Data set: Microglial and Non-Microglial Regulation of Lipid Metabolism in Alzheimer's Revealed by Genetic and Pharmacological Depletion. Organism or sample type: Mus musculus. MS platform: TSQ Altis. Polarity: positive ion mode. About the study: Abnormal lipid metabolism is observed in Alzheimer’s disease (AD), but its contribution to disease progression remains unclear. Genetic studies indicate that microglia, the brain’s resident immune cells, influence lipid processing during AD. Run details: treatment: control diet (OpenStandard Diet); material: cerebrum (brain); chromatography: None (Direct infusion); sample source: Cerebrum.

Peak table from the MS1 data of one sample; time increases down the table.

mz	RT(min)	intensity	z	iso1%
992.1	5.95	2.0e5	-	-
909.6	5.95	1.9e5	-	-
966.1	5.95	1.9e5	-	-
729.9	5.96	2.0e5	-	-
955.2	5.96	2.0e5	-	-
950.2	5.96	1.8e5	-	-
654.9	5.96	1.6e5	-	-
994.4	5.96	1.6e5	-	-
924.1	5.97	2.0e5	-	-
652.7	5.97	1.9e5	-	-
642.0	5.97	1.6e5	-	-
672.0	5.97	1.4e5	-	-
684.2	5.97	1.4e5	-	-
658.2	5.99	1.9e5	-	-
936.1	6.00	1.7e5	-	-
947.4	6.01	2.0e5	-	-
621.8	6.01	1.9e5	-	-
619.1	6.01	1.7e5	-	-
910.1	6.04	1.9e5	-	-
624.2	6.04	1.8e5	-	-
650.0	6.05	1.7e5	-	-
945.4	6.05	1.4e5	-	-
608.0	6.05	1.3e5	-	-
825.1	6.07	2.0e5	-	-
990.2	6.07	2.0e5	1	96
949.4	6.07	1.9e5	-	-
685.0	6.07	1.8e5	-	-
648.4	6.07	1.7e5	-	-
976.1	6.09	1.9e5	-	-
668.2	6.09	1.7e5	-	-
971.2	6.09	1.7e5	-	-
622.2	6.11	1.7e5	-	-
656.2	6.11	1.3e5	-	-
931.2	6.12	1.9e5	-	-
870.2	6.12	1.8e5	-	-
896.1	6.12	1.8e5	-	-
643.0	6.12	1.6e5	-	-
620.5	6.13	2.0e5	-	-
978.9	6.13	2.0e5	-	-
953.0	6.13	1.8e5	-	-
983.2	6.13	1.6e5	-	-
667.1	6.13	1.5e5	-	-
907.0	6.13	1.3e5	-	-
635.1	6.15	1.5e5	-	-
652.4	6.16	2.0e5	-	-
977.8	6.16	1.8e5	-	-
635.9	6.16	1.7e5	-	-
988.2	6.17	1.9e5	-	-
920.6	6.17	1.9e5	-	-
958.4	6.17	1.5e5	-	-
933.2	6.19	2.0e5	-	-
666.0	6.19	1.6e5	-	-
610.0	6.19	1.2e5	-	-
994.3	6.20	2.0e5	-	-
944.1	6.20	1.9e5	-	-
952.3	6.20	1.9e5	-	-
727.0	6.21	2.0e5	-	-
690.8	6.21	1.8e5	-	-
638.1	6.21	1.3e5	-	-
640.0	6.23	2.0e5	-	-
910.6	6.23	2.0e5	-	-
951.1	6.23	1.9e5	-	-
654.9	6.23	1.8e5	-	-
644.7	6.25	1.8e5	-	-
684.9	6.25	1.8e5	-	-
918.3	6.27	2.0e5	-	-
908.0	6.27	2.0e5	-	-
625.8	6.27	1.8e5	-	-
626.3	6.27	1.7e5	-	-
868.3	6.28	2.0e5	-	-
936.2	6.28	1.7e5	-	-
956.3	6.28	1.7e5	-	-
684.1	6.28	1.6e5	-	-
964.7	6.29	1.8e5	-	-
823.1	6.29	1.8e5	-	-
654.3	6.31	1.9e5	-	-
642.5	6.31	1.7e5	-	-
664.9	6.32	2.0e5	-	-
911.1	6.32	1.6e5	-	-
607.6	6.33	1.8e5	-	-
855.0	6.33	1.7e5	-	-
903.2	6.35	2.0e5	-	-
862.2	6.35	1.9e5	-	-
610.4	6.35	1.9e5	-	-
638.8	6.36	2.0e5	-	-
955.9	6.37	1.9e5	-	-
906.2	6.37	1.7e5	-	-
864.3	6.37	1.6e5	-	-
925.3	6.39	1.9e5	-	-
652.0	6.39	1.7e5	-	-
686.6	6.40	1.9e5	-	-
895.1	6.40	1.9e5	-	-
878.0	6.41	2.0e5	-	-
639.7	6.41	1.9e5	-	-
994.4	6.41	1.8e5	-	-
981.4	6.41	1.7e5	-	-
927.1	6.41	1.5e5	-	-
685.8	6.41	1.4e5	-	-
924.0	6.43	1.9e5	-	-
612.2	6.43	1.4e5	-	-
964.4	6.44	2.0e5	-	-
993.9	6.44	1.7e5	-	-
845.3	6.44	1.3e5	-	-
626.7	6.45	1.9e5	-	-
706.0	6.45	1.9e5	-	-
667.1	6.45	1.7e5	-	-
644.1	6.47	1.3e5	-	-
879.2	6.48	2.0e5	-	-
720.0	6.48	1.9e5	-	-
844.2	6.48	1.8e5	-	-
608.0	6.48	1.5e5	-	-
982.9	6.48	1.5e5	-	-
868.7	6.49	2.0e5	-	-
876.2	6.49	1.9e5	-	-
951.9	6.49	1.9e5	-	-
635.0	6.51	1.9e5	-	-
977.1	6.51	1.8e5	-	-
968.2	6.51	1.4e5	-	-
992.4	6.52	2.0e5	1	94
867.8	6.52	2.0e5	-	-
668.8	6.52	1.9e5	-	-
890.9	6.52	1.9e5	-	-
658.7	6.53	2.0e5	-	-
873.2	6.53	1.9e5	-	-
933.1	6.53	1.6e5	-	-
711.8	6.55	1.8e5	-	-
611.0	6.55	1.8e5	-	-
690.9	6.55	1.6e5	-	-
864.9	6.56	2.0e5	-	-
890.6	6.56	2.0e5	-	-
684.9	6.56	1.9e5	-	-
948.4	6.56	1.9e5	-	-
707.1	6.59	1.7e5	-	-
832.0	6.60	1.9e5	-	-
922.2	6.60	1.9e5	-	-
861.2	6.60	1.8e5	-	-
706.1	6.60	1.7e5	-	-
663.0	6.60	1.6e5	-	-
966.8	6.61	2.0e5	-	-
859.2	6.61	1.9e5	-	-
620.2	6.61	1.7e5	-	-
869.0	6.63	1.9e5	-	-
955.1	6.65	2.0e5	-	-
824.2	6.65	1.9e5	-	-
605.9	6.65	1.2e5	-	-
926.4	6.67	1.8e5	-	-
621.9	6.67	1.7e5	-	-
875.1	6.68	1.9e5	-	-
866.2	6.68	1.8e5	-	-
607.9	6.68	1.6e5	-	-
923.1	6.68	1.6e5	-	-
650.5	6.69	1.6e5	-	-
652.2	6.72	1.8e5	-	-
954.5	6.75	2.0e5	-	-
947.5	6.75	2.0e5	-	-
920.3	6.75	1.7e5	-	-
684.8	6.75	1.7e5	-	-
701.1	6.76	2.0e5	-	-
610.8	6.76	2.0e5	-	-
947.1	6.76	1.8e5	-	-
925.3	6.76	1.2e5	-	-
936.2	6.79	1.8e5	-	-
977.2	6.80	1.9e5	-	-
611.7	6.80	1.9e5	-	-
727.0	6.84	2.0e5	-	-
625.7	6.85	1.7e5	-	-
933.6	6.89	2.0e5	-	-
942.4	6.89	1.9e5	-	-
650.3	6.89	1.5e5	-	-
648.0	6.91	1.8e5	-	-
908.0	6.91	1.6e5	-	-
620.3	6.92	1.9e5	-	-
623.9	6.92	1.4e5	-	-
